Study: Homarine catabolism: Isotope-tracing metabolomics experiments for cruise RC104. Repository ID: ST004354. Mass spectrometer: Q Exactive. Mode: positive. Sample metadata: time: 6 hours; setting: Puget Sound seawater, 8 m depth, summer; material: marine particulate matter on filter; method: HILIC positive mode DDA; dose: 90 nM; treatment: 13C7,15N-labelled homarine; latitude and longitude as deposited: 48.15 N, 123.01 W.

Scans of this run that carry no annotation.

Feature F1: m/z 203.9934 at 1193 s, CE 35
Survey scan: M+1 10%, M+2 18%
# Product m/z	INTENSITY
154.9981	100
178.0141	74
173.0088	29
136.9875	9
160.0036	6
198.9871	6
196.0248	5
136.9500	3

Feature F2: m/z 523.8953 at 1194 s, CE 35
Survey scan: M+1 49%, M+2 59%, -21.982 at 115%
# Product m/z	INTENSITY
272.9622	100
442.8510	40
227.0372	39
192.0679	30
301.3716	29
388.7887	26
69.8826	26
218.9116	25
155.0859	25
50.0035	25

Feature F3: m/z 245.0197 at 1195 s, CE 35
# Product m/z	INTENSITY
218.9551	100
128.9536	70
154.9982	47
178.0140	45
214.2624	29
173.0088	16
216.9531	10
234.9637	9
203.9935	8
216.9832	8
222.0093	7
61.9408	7
143.9488	6
72.9570	6

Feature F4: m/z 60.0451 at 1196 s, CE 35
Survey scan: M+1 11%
# Product m/z	INTENSITY
60.0452	100
60.0816	1

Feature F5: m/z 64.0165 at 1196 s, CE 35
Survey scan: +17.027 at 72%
# Product m/z	INTENSITY
61.1391	100
51.1941	85

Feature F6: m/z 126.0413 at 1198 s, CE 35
# Product m/z	INTENSITY
102.0223	100
121.0152	92
103.0257	86
101.0256	71
120.0328	68
121.0362	67
119.0360	64
85.0515	36
120.0142	22
75.9787	17

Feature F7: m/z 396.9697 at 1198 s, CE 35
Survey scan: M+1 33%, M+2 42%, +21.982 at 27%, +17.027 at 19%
# Product m/z	INTENSITY
370.8988	100
192.9893	58
216.0054	53
210.9999	48
379.8991	34
373.9185	33
238.2603	33
145.1747	28

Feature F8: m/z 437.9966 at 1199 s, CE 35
# Product m/z	INTENSITY
274.9599	100
379.2351	32
75.9860	27
344.8829	26
155.0202	26
433.8793	24
74.0190	24
362.4097	23
89.0603	23
280.1377	23

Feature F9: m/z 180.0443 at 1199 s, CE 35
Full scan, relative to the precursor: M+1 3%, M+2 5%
# Product m/z	INTENSITY
153.0094	100
134.9989	87
176.0254	48
158.0149	33
116.9886	4

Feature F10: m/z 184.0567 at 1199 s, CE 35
# Product m/z	INTENSITY
156.0079	100
137.9974	79
179.0238	42
161.0410	40
155.0067	35
117.0512	30
161.0132	28
136.9964	28
135.0617	25
118.0350	22
136.0456	20
179.0512	13
143.0302	12
161.0591	10

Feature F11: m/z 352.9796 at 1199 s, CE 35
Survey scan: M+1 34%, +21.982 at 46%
# Product m/z	INTENSITY
192.9899	100
216.0053	88
211.0003	74
234.0161	73
239.0214	27
274.9588	22
210.9710	20
146.9680	19

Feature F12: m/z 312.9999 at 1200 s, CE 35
# Product m/z	INTENSITY
91.0547	100
176.0258	45
158.0149	33
304.9171	32
289.9400	32
149.0236	30
286.9071	27
153.0094	21
134.9993	21
199.0417	16
307.9378	16
207.9839	12
193.1337	12
124.0830	11

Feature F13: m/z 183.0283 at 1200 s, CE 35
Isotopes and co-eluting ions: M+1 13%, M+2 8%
# Product m/z	INTENSITY
155.0068	100
136.9964	78
178.0228	52
160.0123	32
154.0101	6
135.9999	5
118.9861	4
110.0716	4
153.0097	3
156.9865	3
183.0282	3
134.9987	2

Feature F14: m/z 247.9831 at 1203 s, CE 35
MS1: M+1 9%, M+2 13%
# Product m/z	INTENSITY
154.9982	100
178.0142	97
173.0089	35
224.9446	14
203.9938	10
198.9712	9
198.9881	8
206.9342	8
196.0250	7
222.0045	6
160.0038	6
201.0305	5
180.9782	5
136.9876	4

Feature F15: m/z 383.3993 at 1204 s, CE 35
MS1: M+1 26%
# Product m/z	INTENSITY
290.9272	100
266.9578	69
331.2150	48
267.9580	46
57.0384	45
219.1451	45
299.7808	44
117.9226	44
61.8863	40
101.8586	40
105.0588	39
109.1069	39
61.8966	39

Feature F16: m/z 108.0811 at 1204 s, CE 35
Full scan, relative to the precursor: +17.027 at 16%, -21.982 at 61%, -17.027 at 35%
# Product m/z	INTENSITY
108.0812	100
81.0454	4
76.0038	3
75.9959	3
63.0494	2
78.0068	2
76.0452	2
79.8763	2

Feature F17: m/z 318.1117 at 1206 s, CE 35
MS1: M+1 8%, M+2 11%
# Product m/z	INTENSITY
313.1065	100
290.0906	86
295.0957	73
248.0437	53
294.9346	25
254.0325	25
270.0641	21
288.0746	16
230.0328	16
272.0443	15
272.0799	14
268.9447	13
219.2417	12
268.0489	10

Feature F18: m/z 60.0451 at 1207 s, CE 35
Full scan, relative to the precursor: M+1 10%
# Product m/z	INTENSITY
60.0451	100
60.0815	1

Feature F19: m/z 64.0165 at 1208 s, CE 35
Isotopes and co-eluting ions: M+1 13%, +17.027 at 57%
# Product m/z	INTENSITY
54.7255	100
50.7086	98

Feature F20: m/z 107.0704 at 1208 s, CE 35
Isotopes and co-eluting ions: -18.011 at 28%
# Product m/z	INTENSITY
91.0547	100
55.9150	52

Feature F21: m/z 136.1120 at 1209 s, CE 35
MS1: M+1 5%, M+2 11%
# Product m/z	INTENSITY
136.1121	100
121.0887	2

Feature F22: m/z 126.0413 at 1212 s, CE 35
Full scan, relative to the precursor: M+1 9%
# Product m/z	INTENSITY
121.0149	100
102.0223	85
101.0255	85
103.0257	81
120.0326	80
121.0359	67
119.0361	52
85.0514	47
103.0195	27
84.0562	23
84.9218	22
120.0146	19
82.9436	18
75.9127	17

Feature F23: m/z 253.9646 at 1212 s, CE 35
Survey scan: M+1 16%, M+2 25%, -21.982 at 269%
# Product m/z	INTENSITY
230.9488	100
212.9383	90
248.9463	25
253.9650	14
152.1117	4
228.2034	4
145.0883	3
59.0599	3
97.0009	3

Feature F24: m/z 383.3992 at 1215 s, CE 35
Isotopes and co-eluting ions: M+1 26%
# Product m/z	INTENSITY
290.9268	100
266.9570	64
308.9361	51
91.0377	38
91.9305	37
333.3228	36
54.0679	33

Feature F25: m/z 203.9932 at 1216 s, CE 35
# Product m/z	INTENSITY
154.9981	100
178.0141	63
173.0088	29
136.9875	7
160.0036	5
198.9877	5
196.0247	4
201.0301	4
180.9772	2

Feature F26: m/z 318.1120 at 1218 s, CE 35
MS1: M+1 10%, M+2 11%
# Product m/z	INTENSITY
313.1064	100
290.0905	81
295.0958	75
248.0436	50
294.9365	36
270.0646	23
254.0331	21
288.0743	19
272.0800	17
272.0435	15
230.0328	14
268.9464	14
318.1113	12
219.0170	9

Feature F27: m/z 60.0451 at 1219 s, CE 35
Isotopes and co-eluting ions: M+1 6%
# Product m/z	INTENSITY
60.0452	100
60.0816	1

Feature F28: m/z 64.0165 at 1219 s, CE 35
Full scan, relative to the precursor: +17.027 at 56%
# Product m/z	INTENSITY
51.5934	100

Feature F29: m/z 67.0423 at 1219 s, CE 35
# Product m/z	INTENSITY
53.2024	100
65.3610	96
54.2854	95
59.8327	87
59.3525	80

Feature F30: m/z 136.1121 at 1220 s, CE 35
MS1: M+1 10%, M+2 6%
# Product m/z	INTENSITY
136.1121	100
121.0889	2

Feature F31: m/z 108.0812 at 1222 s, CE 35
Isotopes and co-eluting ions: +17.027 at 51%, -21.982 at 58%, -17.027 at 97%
# Product m/z	INTENSITY
108.0811	100
72.9300	2
74.0845	2
80.0621	2

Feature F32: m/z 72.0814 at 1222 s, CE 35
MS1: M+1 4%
# Product m/z	INTENSITY
72.0815	100
55.0550	19
57.0581	6
56.0502	1

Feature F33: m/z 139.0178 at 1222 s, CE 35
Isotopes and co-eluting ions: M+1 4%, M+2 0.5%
# Product m/z	INTENSITY
56.9656	100
134.0125	30
116.0022	22
97.9916	20
111.0916	11
89.0634	9
115.8841	9

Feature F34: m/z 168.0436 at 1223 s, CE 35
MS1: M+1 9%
# Product m/z	INTENSITY
145.0278	100
102.0223	88
120.0327	67
163.0382	35
122.0120	28
140.0224	14
163.0204	12
168.0437	9
84.0119	7
125.0382	5
143.0486	4
126.0776	4
104.0017	3
98.8806	3

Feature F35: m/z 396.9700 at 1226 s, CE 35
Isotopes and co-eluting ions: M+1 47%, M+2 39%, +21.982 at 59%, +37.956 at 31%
# Product m/z	INTENSITY
299.1280	100
370.8990	69
210.9999	57
192.9900	50
391.9113	42
389.3554	37
72.9326	35
291.8302	34
167.8684	34
326.8864	34
283.9124	33
182.1149	33
216.0051	33
100.0561	32

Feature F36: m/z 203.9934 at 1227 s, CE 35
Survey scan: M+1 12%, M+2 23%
# Product m/z	INTENSITY
154.9981	100
178.0141	68
173.0088	31
136.9874	7
160.0035	6
198.9867	5
196.0247	4
180.9776	4

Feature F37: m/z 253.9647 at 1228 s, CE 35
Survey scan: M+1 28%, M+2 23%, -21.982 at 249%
# Product m/z	INTENSITY
230.9490	100
212.9382	93
248.9462	25
253.9657	4
179.2321	4
70.0609	4
61.0058	4
96.9854	4
94.0078	3
113.9894	3

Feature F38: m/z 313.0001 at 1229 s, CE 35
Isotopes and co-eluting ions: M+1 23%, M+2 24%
# Product m/z	INTENSITY
91.0548	100
176.0256	59
149.0236	43
158.0152	33
304.9165	31
218.9987	26
153.0096	26
289.9408	25
219.0110	22
286.9067	21
199.0421	19
134.9993	19
307.9379	17
301.9962	15

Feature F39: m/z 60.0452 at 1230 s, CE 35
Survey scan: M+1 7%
# Product m/z	INTENSITY
60.0452	100
60.0815	1

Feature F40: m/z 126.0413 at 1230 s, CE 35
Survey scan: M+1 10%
# Product m/z	INTENSITY
102.0224	100
121.0151	81
120.0326	72
101.0256	69
103.0257	66
121.0361	60
119.0360	47
85.0513	28
88.8875	16
121.0298	15

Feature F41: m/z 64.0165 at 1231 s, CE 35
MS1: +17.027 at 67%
# Product m/z	INTENSITY
58.8637	100
59.9553	99
54.2575	90
61.9007	89

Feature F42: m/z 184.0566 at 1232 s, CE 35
# Product m/z	INTENSITY
156.0078	100
137.9975	67
179.0238	58
161.0408	48
161.0136	38
155.0068	38
136.9965	35
117.0514	28
135.0616	27
136.0455	22
179.0513	22
118.0351	21
143.0302	20
161.0588	12

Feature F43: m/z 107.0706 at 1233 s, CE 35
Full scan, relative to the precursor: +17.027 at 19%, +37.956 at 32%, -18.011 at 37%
# Product m/z	INTENSITY
91.0549	100
75.9962	50
75.0168	50
76.0560	50

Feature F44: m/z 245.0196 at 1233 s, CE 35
# Product m/z	INTENSITY
218.9553	100
128.9537	60
178.0141	42
214.8625	37
214.8759	26
154.9984	25
173.0092	16
239.9693	13
234.9638	11
216.9529	10
201.0397	8
203.9938	8
69.9823	7
180.9849	6

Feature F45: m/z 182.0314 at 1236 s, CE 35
# Product m/z	INTENSITY
154.0101	100
135.9997	80
177.0263	55
135.9917	36
159.0155	30
153.0094	23
117.9814	17
134.9989	16
159.0615	12
99.9711	11
141.0509	8
176.0255	7
117.9895	6
159.0077	5

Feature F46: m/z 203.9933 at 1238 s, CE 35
# Product m/z	INTENSITY
154.9981	100
178.0141	65
173.0087	28
136.9876	6
160.0037	5
198.9886	4
180.9773	4
196.0246	3
201.0300	3
101.0255	2

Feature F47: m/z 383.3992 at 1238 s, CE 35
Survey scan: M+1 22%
# Product m/z	INTENSITY
216.8699	100
290.9268	37
237.1621	22
243.2638	21
72.8763	19
58.9073	19
209.1241	19
69.8884	19
266.9572	18
267.9573	18
271.7858	18
158.9140	18
323.2492	17
59.9267	17

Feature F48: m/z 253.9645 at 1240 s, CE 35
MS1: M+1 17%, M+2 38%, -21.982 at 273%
# Product m/z	INTENSITY
230.9491	100
212.9383	89
248.9466	33
253.9651	12
61.9151	5
61.9010	4
129.8438	4
76.1097	4

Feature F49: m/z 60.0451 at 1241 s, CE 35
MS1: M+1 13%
# Product m/z	INTENSITY
60.0451	100
60.0815	1

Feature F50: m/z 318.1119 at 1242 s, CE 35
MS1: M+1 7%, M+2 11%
# Product m/z	INTENSITY
313.1066	100
290.0905	71
295.0960	65
248.0439	38
294.9360	30
254.0330	23
270.0650	19
288.0751	17
272.0799	16
272.0439	12
230.0330	12
268.0488	10
318.1120	10
268.9464	9

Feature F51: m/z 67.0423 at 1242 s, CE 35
# Product m/z	INTENSITY
67.0423	100
67.0399	39
56.8157	37
62.6375	33
57.3095	32
54.6187	32
62.9600	30

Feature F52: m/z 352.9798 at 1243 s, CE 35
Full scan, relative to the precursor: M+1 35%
# Product m/z	INTENSITY
210.9997	100
192.9899	90
216.0054	70
326.8853	40
234.0158	37
239.0220	24
291.9420	21
192.9982	20
99.9727	18
265.2491	17

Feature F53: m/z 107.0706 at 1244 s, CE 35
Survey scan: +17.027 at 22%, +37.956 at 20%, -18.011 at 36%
# Product m/z	INTENSITY
91.0548	100
95.8589	69
83.8816	59
60.8980	48
72.9469	48
86.0741	46
73.0330	46
95.9251	45

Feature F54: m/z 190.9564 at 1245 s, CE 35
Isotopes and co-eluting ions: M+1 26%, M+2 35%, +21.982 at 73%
# Product m/z	INTENSITY
190.9565	100
64.4955	5
123.7195	5
159.6734	5
182.6590	5
55.4493	5
164.3571	5
76.7303	4
64.9205	4
67.2779	4
95.5925	4
79.4545	4
51.8681	4
142.5887	4

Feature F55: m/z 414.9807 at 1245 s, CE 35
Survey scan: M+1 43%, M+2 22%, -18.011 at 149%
# Product m/z	INTENSITY
216.1640	100
274.9502	57
119.0858	56
251.9800	34
388.8952	21
271.8595	19
158.9781	19
344.8838	17
142.8425	15
374.0622	14
320.9857	14

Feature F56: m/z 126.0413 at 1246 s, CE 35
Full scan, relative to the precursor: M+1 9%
# Product m/z	INTENSITY
102.0223	100
120.0328	92
121.0149	85
103.0257	84
101.0256	74
119.0360	59
121.0362	40
85.0514	30
72.9492	22
124.0415	18
84.0564	18
111.1043	15

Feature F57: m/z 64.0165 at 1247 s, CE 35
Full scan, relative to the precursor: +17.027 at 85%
# Product m/z	INTENSITY
52.6276	100

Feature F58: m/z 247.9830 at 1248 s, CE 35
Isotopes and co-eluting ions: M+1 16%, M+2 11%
# Product m/z	INTENSITY
178.0142	100
154.9982	95
173.0088	37
224.9442	12
203.9936	10
206.9343	8
198.9883	7
198.9709	7
160.0035	6
180.9777	5
136.9875	5
196.0249	4
180.9599	4
95.0498	3

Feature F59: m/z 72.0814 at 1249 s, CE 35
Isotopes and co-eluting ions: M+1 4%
# Product m/z	INTENSITY
72.0815	100
55.0550	17
57.0581	6
53.0393	1
56.0502	1

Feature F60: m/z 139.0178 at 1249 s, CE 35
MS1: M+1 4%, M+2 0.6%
# Product m/z	INTENSITY
56.9656	100
134.0127	28
97.9918	17
121.9427	14
116.0023	14
111.0919	11
117.1045	9
